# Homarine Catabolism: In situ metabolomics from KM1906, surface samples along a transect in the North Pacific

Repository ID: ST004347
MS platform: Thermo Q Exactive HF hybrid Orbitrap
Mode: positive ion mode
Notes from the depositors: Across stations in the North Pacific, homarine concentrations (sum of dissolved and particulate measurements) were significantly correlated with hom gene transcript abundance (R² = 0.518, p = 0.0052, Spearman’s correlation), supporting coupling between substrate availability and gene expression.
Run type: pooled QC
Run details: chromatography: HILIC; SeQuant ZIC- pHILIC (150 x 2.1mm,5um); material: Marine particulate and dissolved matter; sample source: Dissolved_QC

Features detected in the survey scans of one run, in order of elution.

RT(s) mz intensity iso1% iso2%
480 165.139 1.7e4 - -
480 216.160 1.6e4 - -
480 143.107 1.5e4 - -
481 240.919 4.7e4 - -
481 127.076 1.5e4 - -
481 145.097 1.5e4 - -
481 98.091 1.5e4 - -
483 159.077 2.2e4 - -
483 161.093 1.7e4 - -
483 168.158 1.7e4 - -
483 327.079 1.5e4 - -
484 141.066 4.1e4 - -
484 252.080 2.2e4 - -
484 140.082 2.0e4 - -
484 130.123 1.9e4 - -
484 105.069 1.7e4 - -
485 230.248 7.8e4 - -
485 142.080 7.6e4 - -
485 156.991 6.5e4 - -
485 353.936 5.3e4 - -
485 355.369 4.5e4 - -
485 244.264 3.5e4 - -
485 334.311 3.3e4 - -
485 288.290 3.2e4 - -
485 246.243 2.7e4 - -
485 425.268 2.4e4 - -
485 438.380 2.3e4 - -
485 284.295 2.2e4 - -
485 259.170 2.0e4 - -
485 330.264 1.9e4 - -
485 141.984 1.8e4 - -
485 432.239 1.8e4 - -
485 239.129 1.8e4 - -
485 396.395 1.6e4 - -
485 212.165 1.6e4 - -
485 275.176 1.6e4 - -
485 366.374 1.5e4 - -
486 265.177 8.6e4 - -
486 116.127 2.1e4 - -
486 202.922 1.8e4 - -
486 125.082 1.8e4 - -
486 131.045 1.6e4 - -
486 180.982 1.5e4 - -
487 216.067 4.1e4 - -
487 155.118 2.3e4 - -
487 249.185 1.5e4 - -
489 227.201 1.7e4 - -
490 145.986 1.9e4 - -
490 280.900 1.7e4 - -
490 145.170 1.5e4 - -
490 217.061 1.5e4 - -
490 230.175 1.5e4 - -
491 212.074 4.5e4 - -
491 445.166 2.3e4 - -
491 114.067 1.6e4 - -
491 120.056 1.6e4 - -
493 479.865 1.5e4 - -
494 209.013 1.8e4 - -
494 99.092 1.7e4 - -
494 291.069 1.6e4 - -
495 86.036 2.0e4 - -
495 144.077 1.6e4 - -
495 137.082 1.5e4 - -
495 125.108 5.0e4 - -
495 170.118 2.2e4 - -
495 402.885 2.0e4 - -
495 213.094 1.9e4 - -
495 133.106 1.6e4 - -
495 213.160 1.5e4 - -
496 212.033 4.9e4 - -
496 111.081 1.7e4 - -
496 230.065 1.6e4 - -
496 109.065 1.5e4 - -
497 111.056 6.6e4 - -
497 416.848 3.4e4 - -
497 182.093 2.2e4 - -
497 167.107 2.0e4 - -
497 71.050 1.6e4 - -
498 107.967 3.9e4 - -
498 216.095 2.9e4 - -
498 438.830 2.1e4 - -
498 357.880 1.8e4 - -
498 125.096 1.8e4 - -
498 115.087 1.6e4 - -
498 475.894 1.6e4 - -
498 266.101 1.5e4 - -
499 154.050 6.9e4 - -
499 222.113 5.3e4 - -
499 185.092 3.4e4 - -
499 117.066 2.9e4 - -
499 556.843 1.9e4 - -
499 124.040 1.8e4 - -
499 230.085 1.7e4 - -
499 356.280 1.7e4 - -
499 266.181 1.5e4 - -
501 107.050 3.2e4 - -
501 142.080 2.6e4 - -
501 153.077 1.5e4 - -
502 191.053 4.1e4 - -
502 199.018 2.9e4 - -
503 193.010 4.4e4 - -
504 258.118 3.0e4 - -
504 153.091 1.7e4 - -
505 154.057 7.8e4 - -
505 218.063 4.4e4 - -
505 168.066 4.0e4 - -
505 87.064 2.0e4 - -
505 148.112 2.0e4 - -
505 196.081 1.9e4 - -
505 131.163 1.8e4 - -
505 89.060 1.7e4 - -
505 176.039 1.5e4 - -
505 105.034 1.5e4 - -
506 138.028 4.2e4 - -
506 122.060 1.6e4 - -
507 156.052 4.0e4 - -
507 156.038 2.0e4 - -
507 228.144 1.7e4 - -
507 199.127 1.7e4 - -
508 142.080 2.1e4 - -
508 276.128 1.8e4 - -
508 396.395 1.8e4 - -
508 212.165 1.5e4 - -
509 174.039 2.4e4 - -
509 164.046 2.1e4 - -
509 422.845 2.0e4 - -
509 384.359 2.0e4 - -
509 142.869 1.9e4 - -
509 85.052 1.8e4 - -
510 148.097 6.7e4 - -
510 680.481 2.5e4 - -
510 113.033 2.0e4 - -
510 158.137 1.8e4 - -
510 188.129 1.8e4 - -
510 320.845 1.7e4 - -
510 157.170 1.5e4 - -
510 97.085 8.6e4 - -
510 212.074 4.8e4 - -
510 167.922 4.6e4 - -
510 335.986 4.2e4 - -
510 147.973 2.7e4 - -
510 191.128 2.4e4 - -
510 134.081 2.3e4 - -
510 285.145 2.1e4 - -
510 149.971 2.0e4 - -
510 151.097 1.9e4 - -
510 164.092 1.5e4 - -
511 357.099 1.9e4 - -
511 241.960 1.9e4 - -
511 132.122 1.7e4 - -
511 204.054 1.6e4 - -
511 222.950 1.5e4 - -
511 208.170 1.5e4 - -
512 146.118 3.0e4 - -
512 144.063 2.8e4 - -
512 193.134 2.2e4 - -
512 140.871 1.8e4 - -
512 439.891 1.8e4 - -
512 123.067 1.5e4 - -
513 337.983 5.6e4 - -
513 114.055 2.7e4 - -
513 198.128 1.5e4 - -
513 185.076 1.5e4 - -
515 132.066 1.7e4 - -
515 243.207 1.5e4 - -
515 106.066 1.5e4 - -
516 214.984 2.6e4 - -
516 318.028 2.0e4 - -
517 165.924 4.2e4 - -
517 180.102 4.0e4 - -
517 124.100 3.1e4 - -
517 141.955 1.8e4 - -
517 243.958 1.7e4 - -
517 188.948 1.7e4 - -
517 122.032 1.5e4 - -
518 165.058 5.8e4 - -
518 129.103 2.2e4 - -
518 129.066 2.1e4 - -
518 167.045 2.0e4 - -
518 322.843 1.8e4 - -
518 294.076 1.8e4 - -
518 130.134 1.6e4 - -
518 174.994 1.6e4 - -
519 140.054 2.0e4 - -
519 230.065 1.8e4 - -
519 243.055 1.8e4 - -
520 112.040 6.4e4 - -
520 84.058 2.6e4 - -
520 207.049 2.2e4 - -
520 117.139 1.7e4 - -
520 173.092 1.5e4 - -
521 556.843 1.8e4 - -
521 217.119 1.6e4 - -
521 165.139 1.5e4 - -
522 153.077 1.8e4 - -
522 123.067 1.5e4 - -
523 166.050 6.8e4 - -
523 141.038 2.5e4 - -
524 166.087 2.4e4 - -
525 143.082 5.9e4 - -
